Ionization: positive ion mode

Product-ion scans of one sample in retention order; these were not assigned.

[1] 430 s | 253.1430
# large (> 33 %)
253.1429
# medium (8–33 %)
139.0753, 179.1064, 235.1321, 221.1169, 207.1376, 193.1222, 175.1116, 195.1015, 161.0958, 193.0857, 137.0597, 138.0674, 133.1011

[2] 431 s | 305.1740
# large (> 33 %)
305.1739, 151.0752, 287.1635, 109.0647
# medium (8–33 %)
259.1686, 157.1011, 245.1533, 287.1274, 145.1010, 199.1119, 119.0855, 161.0959, 269.1530, 159.1165

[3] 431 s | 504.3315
# large (> 33 %)
110.0963, 504.3318, 486.3211
# medium (8–33 %)
430.3315
# small (≤ 8 %)
93.0698, 81.0699, 109.0646, 81.0336, 468.3102, 476.3373, 150.1270, 82.0651, 105.0700, 91.0541

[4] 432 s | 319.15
# large (> 33 %)
319.1534, 301.1435, 301.1801, 273.1490
# medium (8–33 %)
213.1270, 171.1166, 255.1377, 259.1323, 109.0645, 107.0853, 199.1112, 157.1010, 227.1426, 283.1695

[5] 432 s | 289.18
# large (> 33 %)
289.1787, 271.1685, 231.1374
# medium (8–33 %)
229.1581, 257.1288, 213.1271, 145.1009, 271.1326, 135.0803, 185.1322, 187.1117, 189.1272, 183.1164, 171.1165

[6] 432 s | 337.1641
# large (> 33 %)
337.1627, 319.1526, 235.1326, 273.1482, 301.1425, 259.1323, 291.1583, 245.1536
# medium (8–33 %)
319.1895, 171.1167, 277.1414, 301.1787, 161.0960, 151.0752

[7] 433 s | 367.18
# large (> 33 %)
367.1754, 112.1120, 349.1635, 107.0855, 331.1526, 133.1011, 350.1658, 119.0854, 303.1580, 159.1164, 157.1008, 243.1379, 113.1155, 289.1429

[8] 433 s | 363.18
# large (> 33 %)
363.1793, 345.1691, 299.1636, 327.1584, 87.0440, 285.1478, 317.1742
# medium (8–33 %)
271.1689, 133.1015, 161.0961, 239.1431, 225.1279, 135.0802, 107.0856

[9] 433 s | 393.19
# large (> 33 %)
393.1889, 375.1771, 81.0700, 357.1699
# medium (8–33 %)
315.1586, 107.0853, 95.0854, 329.1744, 161.0961, 133.1009, 297.1476, 119.0853, 123.0805, 121.0647

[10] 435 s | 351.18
# large (> 33 %)
351.1788, 333.1684, 287.1636, 315.1581, 305.1739, 273.1482, 107.0854, 159.1168, 119.0856, 171.1168, 269.1530, 333.2056, 123.0801, 105.0699

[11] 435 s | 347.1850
# large (> 33 %)
347.1844, 329.1744, 283.1686
# medium (8–33 %)
301.1789, 311.1635, 269.1531, 119.0854, 105.0697, 287.1634, 133.1010, 173.0960, 329.1370, 255.1370, 135.0802

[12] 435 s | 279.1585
# large (> 33 %)
279.1586, 261.1469, 233.1534, 159.1166, 107.0854, 219.1374, 145.1010, 173.0962, 133.1010, 243.1378, 219.1018, 159.0803, 119.0853, 95.0855

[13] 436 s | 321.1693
# large (> 33 %)
321.1687, 303.1586, 261.1481, 257.1534, 275.1635, 107.0855
# medium (8–33 %)
125.0961, 83.0492, 285.1481, 243.1376, 215.1428, 159.1168, 145.1013, 119.0853

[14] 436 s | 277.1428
# large (> 33 %)
277.1426, 259.1320
# medium (8–33 %)
231.1379, 217.1219, 171.1166, 175.0752, 213.1275, 245.1271, 189.1271, 203.1060, 161.0958, 199.1111, 157.1010, 119.0854

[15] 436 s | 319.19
# large (> 33 %)
319.1890, 301.1430, 301.1790
# medium (8–33 %)
273.1487, 255.1378, 171.1166, 273.1843, 283.1689, 213.1270, 107.0853, 259.1312, 157.1007, 159.1166, 173.0958

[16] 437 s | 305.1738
# large (> 33 %)
305.1739, 173.0959, 287.1630, 245.1529
# medium (8–33 %)
259.1692, 109.0647, 269.1530, 227.1424, 241.1587, 201.1270, 157.1008, 107.0855, 187.1115, 159.1168

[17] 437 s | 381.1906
# large (> 33 %)
381.1912, 346.1731, 123.0803, 317.1744, 363.1797, 107.0851, 345.1687, 285.1479, 109.0646, 119.0856, 145.1008, 133.1009, 215.1066, 271.1674

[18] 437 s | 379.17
# large (> 33 %)
379.1731, 361.1620, 85.0648, 315.1578, 343.1908, 361.2005, 107.0855, 295.1724, 173.0955, 171.1166, 255.1378, 159.1165, 301.1427, 169.0858

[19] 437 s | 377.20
# large (> 33 %)
377.1947, 359.1853, 93.0699, 313.1791, 119.0853, 173.0958, 341.1744
# medium (8–33 %)
359.1471, 331.1907, 109.0646, 135.0805, 159.1167, 107.0854, 239.1430

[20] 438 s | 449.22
# large (> 33 %)
431.2048, 81.0698, 119.0857, 105.0696, 107.0858, 121.1014, 109.0650, 93.0701, 171.1171, 385.2012, 123.0807, 151.0760, 161.0965, 133.1015

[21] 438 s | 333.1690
# large (> 33 %)
333.1678, 315.1581, 287.1637
# medium (8–33 %)
269.1532, 315.1950, 171.1164, 273.1479, 93.0698, 119.0855, 145.1010, 157.1008, 213.1275, 159.1166, 123.0801

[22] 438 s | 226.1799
# large (> 33 %)
226.1799, 180.1744, 163.1479
# medium (8–33 %)
81.0699, 95.0854, 83.0855, 107.0854, 97.1010, 121.1010, 93.0697, 181.1584, 198.1850, 208.1690, 173.1323

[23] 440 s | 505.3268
# large (> 33 %)
487.3162, 505.3273, 469.3058
# small (≤ 8 %)
389.2795, 425.3147, 177.0909, 248.2005, 98.0964, 330.2301, 107.0855, 230.1896, 451.2934, 208.1685, 121.0649

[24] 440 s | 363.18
# large (> 33 %)
363.1787, 345.1692, 299.1635
# medium (8–33 %)
327.1582, 317.1747, 271.1688, 285.1481, 281.1531, 119.0855, 157.1011, 171.1164, 173.0955, 145.1007, 107.0854

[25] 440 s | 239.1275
# large (> 33 %)
179.1064, 163.0752, 165.0909, 105.0334, 239.1258, 161.0959, 133.1010, 107.0854, 207.1011, 83.0855, 119.0853, 137.0959, 109.1011, 111.0803

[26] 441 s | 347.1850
# large (> 33 %)
347.1844, 329.1741
# medium (8–33 %)
283.1686, 301.1786, 311.1633, 269.1531, 287.1639, 107.0854, 171.1163, 145.1011, 157.1011, 119.0854, 159.1172, 133.1008

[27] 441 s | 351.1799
# large (> 33 %)
351.1785, 333.1686, 287.1635, 315.1580, 273.1483, 119.0855, 107.0854, 305.1741, 171.1165, 333.2056, 93.0697
# medium (8–33 %)
157.1009, 159.1165, 95.0855

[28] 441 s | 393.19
# large (> 33 %)
393.1885, 375.1794, 189.1465, 107.0855, 357.1685, 329.1740
# medium (8–33 %)
109.0648, 229.1223, 123.0804, 269.1532, 81.0697, 119.0853, 361.1656, 105.0697

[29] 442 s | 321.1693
# large (> 33 %)
321.1688, 125.0960, 83.0492, 107.0854, 303.1585, 141.0908, 275.1637, 257.1533, 243.1378, 285.1479
# medium (8–33 %)
159.1166, 261.1483, 109.0646, 93.0698

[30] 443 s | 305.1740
# large (> 33 %)
305.1739, 287.1637
# medium (8–33 %)
173.0959, 245.1533, 203.1060, 259.1685, 273.0858, 247.1329, 159.1168, 157.1013, 269.1532, 109.0648, 107.0854, 163.0752

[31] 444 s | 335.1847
# large (> 33 %)
335.1846, 317.1748, 271.1689, 299.1638, 119.0855, 145.1011
# medium (8–33 %)
243.1382, 257.1531, 317.1378, 107.0855, 289.1794, 105.0698, 133.1010, 159.1166

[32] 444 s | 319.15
# large (> 33 %)
319.1526, 301.1431, 301.1791
# medium (8–33 %)
273.1483, 159.1165, 171.1166, 259.1328, 157.1010, 185.1321, 145.1011, 119.0853, 107.0854, 255.1368, 227.1432

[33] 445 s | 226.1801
# large (> 33 %)
226.1801, 208.1694
# medium (8–33 %)
180.1746
# small (≤ 8 %)
110.0963, 138.0912, 162.0071, 108.0886, 208.1420, 150.1003, 84.9596, 198.1851, 107.0855, 143.9965, 122.1042

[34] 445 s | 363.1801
# large (> 33 %)
363.1790, 345.1690, 299.1638, 317.1743, 327.1588, 285.1480
# medium (8–33 %)
157.1008, 257.1530, 133.1010, 119.0855, 303.1589, 145.1013, 171.1171, 135.0802

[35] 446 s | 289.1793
# large (> 33 %)
149.0960, 289.1796
# medium (8–33 %)
231.1378, 271.1691, 135.0803, 213.1273, 229.1585, 271.1327, 243.1377, 173.0957, 187.1114
# small (≤ 8 %)
177.0909, 83.0492, 145.1013

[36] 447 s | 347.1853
# large (> 33 %)
347.1841, 329.1742
# medium (8–33 %)
301.1792, 283.1686, 311.1636, 157.1009, 269.1526, 133.1013, 159.1166, 119.0854, 161.0958, 171.1164, 107.0855, 95.0854

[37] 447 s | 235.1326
# large (> 33 %)
235.1322, 217.1222, 179.0701, 175.1115, 175.0753, 189.1272, 151.0752
# medium (8–33 %)
119.0854, 193.1221, 147.1167, 171.1171, 133.1010, 157.1011, 105.0697

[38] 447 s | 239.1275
# large (> 33 %)
105.0334, 163.0752
# medium (8–33 %)
179.1064, 239.1265, 197.1168, 161.0959, 181.0859
# small (≤ 8 %)
133.1012, 221.1170, 107.0854, 109.1011, 151.1116, 119.0855, 207.1016

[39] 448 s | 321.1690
# large (> 33 %)
321.1690, 303.1583, 257.1533, 275.1636, 243.1376
# medium (8–33 %)
261.1483, 285.1480, 107.0854, 215.1430, 201.1270, 159.1167, 121.1011, 303.1953, 191.1063

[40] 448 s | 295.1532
# large (> 33 %)
295.1548, 217.1220, 277.1430, 214.1589, 107.0854, 193.0854, 235.1324, 111.0439, 229.1823, 249.1479, 189.1273, 231.1378, 251.1156, 263.1275

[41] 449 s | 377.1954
# large (> 33 %)
377.1941, 359.1856
# medium (8–33 %)
341.1742, 313.1790, 331.1897, 299.1631, 107.0854, 95.0855, 159.1165, 187.1114, 135.0802, 271.1684, 133.1013, 359.1465

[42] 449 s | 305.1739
# large (> 33 %)
305.1740, 287.1637
# medium (8–33 %)
259.1687, 245.1532, 157.1009, 159.1167, 181.0861, 269.1534, 241.1590, 199.1479, 171.1167, 203.1061, 119.0855, 287.1280

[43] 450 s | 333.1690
# large (> 33 %)
333.1682, 315.1584, 287.1635
# medium (8–33 %)
269.1532, 145.1009, 315.1956, 157.1009, 255.1378, 107.0855, 109.0649, 213.1273, 171.1165, 159.1164, 273.1490

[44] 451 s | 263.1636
# large (> 33 %)
263.1636
# medium (8–33 %)
245.1531, 203.1431, 147.0804, 161.0959, 189.0906, 203.1066, 119.0854, 133.1010, 245.1169
# small (≤ 8 %)
157.1011, 207.1011, 217.1225, 135.0803

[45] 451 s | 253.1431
# large (> 33 %)
121.1011, 175.1116, 253.1420, 147.1167, 193.1222, 235.1324, 221.1171, 137.0597, 107.0854, 133.1011, 207.1377, 189.1273, 161.0961, 119.0854

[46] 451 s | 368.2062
# large (> 33 %)
351.1798, 333.1692, 287.1636, 305.1737
# medium (8–33 %)
319.1534, 315.1580, 245.1530, 273.1480, 309.1683, 291.1585, 259.1685, 368.2080, 269.1530, 315.1949

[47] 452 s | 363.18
# large (> 33 %)
363.1789, 345.1695, 299.1639, 317.1744
# medium (8–33 %)
285.1479, 327.1582, 81.0699, 157.1009, 161.0957, 107.0857, 135.0804, 257.1537, 145.1009, 239.1423

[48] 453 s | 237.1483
# large (> 33 %)
237.1479
# medium (8–33 %)
123.0802, 219.1378, 177.1272, 191.1429, 177.0909, 133.1010, 125.0960, 135.0803, 131.0854, 159.1167, 145.1010, 121.1007, 93.0697

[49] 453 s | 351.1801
# large (> 33 %)
333.1685, 351.1778, 287.1638, 273.1482, 315.1583, 107.0854, 119.0853, 95.0854, 305.1737, 109.1010, 159.1164, 121.1011, 123.0803, 145.1007

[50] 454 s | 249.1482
# large (> 33 %)
95.0491, 249.1477
# medium (8–33 %)
111.0803, 189.1270, 207.1378, 231.1375, 107.0854, 83.0856
# small (≤ 8 %)
153.0907, 119.0854, 191.1065, 203.1431, 161.0959, 189.0904

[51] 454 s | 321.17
# large (> 33 %)
321.1678, 303.1584
# medium (8–33 %)
285.1480, 257.1535, 243.1377, 275.1637, 261.1483, 303.1950, 289.1410, 215.1428, 121.1011, 109.0647, 159.1167, 107.0853

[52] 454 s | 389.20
# large (> 33 %)
389.1949, 371.1842
# medium (8–33 %)
325.1796, 107.0855, 119.0857, 145.1008, 93.0698, 95.0855, 171.1167, 173.0955, 343.1911, 353.1742, 157.1010, 109.0647

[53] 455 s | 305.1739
# large (> 33 %)
305.1733, 287.1634
# medium (8–33 %)
259.1685, 245.1531, 241.1582, 227.1427, 269.1530, 107.0854, 159.1167, 145.1011, 171.1170, 185.0955, 287.1275, 245.1159

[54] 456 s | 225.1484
# large (> 33 %)
107.0854, 207.1378, 149.0960, 121.1011, 189.1272, 225.1478, 147.1166
# medium (8–33 %)
165.1272, 165.0909, 109.1011, 125.0959, 161.1324, 119.0854, 123.0802

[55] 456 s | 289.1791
# large (> 33 %)
289.1792, 213.1272, 231.1379, 271.1689
# medium (8–33 %)
185.1323, 145.1010, 151.0753, 109.0648, 229.1584, 171.1165, 271.1334, 243.1363, 195.1169, 229.1219

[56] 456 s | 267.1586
# large (> 33 %)
267.1587, 207.1376, 235.1323, 217.1221, 249.1478, 207.1013, 175.1118, 193.1220, 161.0960, 189.1273, 119.0854, 133.1011, 203.1062
# medium (8–33 %)
93.0698

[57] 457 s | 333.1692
# large (> 33 %)
333.1680, 315.1582, 287.1634, 315.1954
# medium (8–33 %)
269.1533, 107.0854, 133.1010, 119.0854, 157.1008, 171.1167, 213.1274, 159.1169, 93.0697, 273.1482

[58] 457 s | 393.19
# large (> 33 %)
375.1793, 119.0854, 107.0854, 145.1012, 159.1166, 95.0854, 121.1007, 109.0649, 81.0701, 133.1010, 375.2208, 95.0490, 157.1010, 347.1843

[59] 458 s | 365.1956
# large (> 33 %)
365.1952, 247.1073, 329.1743, 347.1848, 301.1792, 107.0854, 119.0855, 199.1117, 283.1687, 287.1639, 333.1360, 133.1010, 159.1167, 319.1900

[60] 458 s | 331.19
# large (> 33 %)
331.1886
# medium (8–33 %)
313.1790, 95.0855, 157.1009, 285.1840, 313.1432, 271.1691, 171.1168, 177.0898, 109.0648
# small (≤ 8 %)
119.0857, 105.0700, 93.0699, 121.1013
